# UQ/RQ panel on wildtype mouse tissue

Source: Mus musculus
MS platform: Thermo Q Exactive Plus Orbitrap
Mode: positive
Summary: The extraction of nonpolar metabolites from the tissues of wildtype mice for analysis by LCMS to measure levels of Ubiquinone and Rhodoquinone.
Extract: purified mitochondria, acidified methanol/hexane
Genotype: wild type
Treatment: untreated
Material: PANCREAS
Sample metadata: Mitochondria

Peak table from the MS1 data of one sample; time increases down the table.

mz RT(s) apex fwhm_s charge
834.611 597 4.9e4 4 -
931.482 597 4.4e4 3 -
864.605 597 4.0e4 3 1
903.593 597 4.9e4 8 -
919.504 597 2.3e4 4 -
967.504 597 2.3e4 1 -
937.466 597 2.1e4 1 -
744.561 597 3.3e4 3 -
865.600 597 3.1e4 3 -
849.478 597 2.6e4 3 -
938.466 597 2.5e4 4 -
907.618 598 4.0e4 6 -
895.473 598 3.1e4 2 -
794.556 598 2.5e4 4 -
854.430 598 4.6e4 2 -
744.576 598 3.0e4 3 -
866.465 598 2.5e4 1 -
928.617 598 4.3e4 6 -
929.604 598 3.1e4 2 -
817.661 598 3.0e4 2 -
886.550 598 4.6e4 2 -
802.645 598 3.2e4 4 -
820.591 598 2.3e4 8 -
808.574 598 3.9e4 2 -
816.691 599 5.9e4 2 -
944.489 599 5.1e4 1 -
874.733 599 3.7e4 9 -
721.592 599 2.5e4 6 -
732.568 599 2.4e4 2 -
816.664 599 5.3e4 3 -
850.493 599 2.4e4 1 -
874.745 599 3.1e4 2 -
846.477 599 2.3e4 3 1
927.517 599 2.2e4 2 -
808.589 599 3.0e4 1 -
832.241 599 2.4e4 7 -
796.570 599 3.1e4 10 -
864.592 600 3.5e4 2 -
794.569 600 2.6e4 3 -
945.480 600 2.8e4 10 -
866.436 600 3.0e4 4 -
912.444 601 4.9e4 9 -
918.549 601 4.5e4 3 -
808.616 601 3.1e4 1 1
916.479 601 2.9e4 3 -
869.572 601 3.1e4 4 1
923.729 601 2.9e4 4 -
981.444 601 2.1e4 3 -
934.583 601 5.2e4 2 -
944.469 601 3.8e4 2 -
960.432 601 2.8e4 1 -
866.454 601 3.9e4 2 -
850.560 601 3.8e4 2 1
833.663 601 3.2e4 4 -
844.474 601 2.8e4 2 -
922.726 601 5.1e4 4 -
804.555 601 4.8e4 5 -
868.573 601 4.3e4 3 -
970.472 601 4.1e4 2 1
929.493 601 3.8e4 2 1
850.551 601 3.2e4 3 1
935.606 601 3.0e4 2 -
980.426 601 2.8e4 1 -
999.518 601 2.6e4 1 -
939.453 601 2.6e4 1 -
964.492 601 2.1e4 3 -
884.536 601 7.0e4 4 -
744.481 601 6.3e4 4 1
856.494 601 5.5e4 2 1
832.663 602 4.6e4 4 -
853.587 602 4.1e4 3 -
848.662 602 2.6e4 3 1
913.619 602 2.3e4 1 -
936.585 602 2.3e4 1 1
848.677 602 3.0e4 1 -
852.581 602 7.9e4 4 -
864.578 602 4.3e4 2 -
956.535 602 2.6e4 3 -
805.556 602 2.9e4 5 -
817.564 602 2.2e4 3 -
912.603 602 5.5e4 5 -
854.577 602 2.4e4 3 -
619.308 603 2.7e4 2 -
821.540 603 2.3e4 3 -
948.561 603 3.0e4 2 -
927.514 603 2.6e4 1 -
808.485 603 6.2e4 1 -
816.684 603 7.3e4 5 -
962.554 603 3.9e4 2 -
787.615 603 3.3e4 1 -
928.612 603 4.6e4 14 -
796.536 603 3.8e4 1 -
936.533 603 2.7e4 1 -
919.498 603 2.2e4 1 -
891.474 603 5.1e4 2 -
926.755 604 6.7e4 6 -
798.531 604 6.5e4 2 1
892.659 604 4.4e4 3 -
744.501 604 3.0e4 1 -
865.591 604 3.0e4 4 -
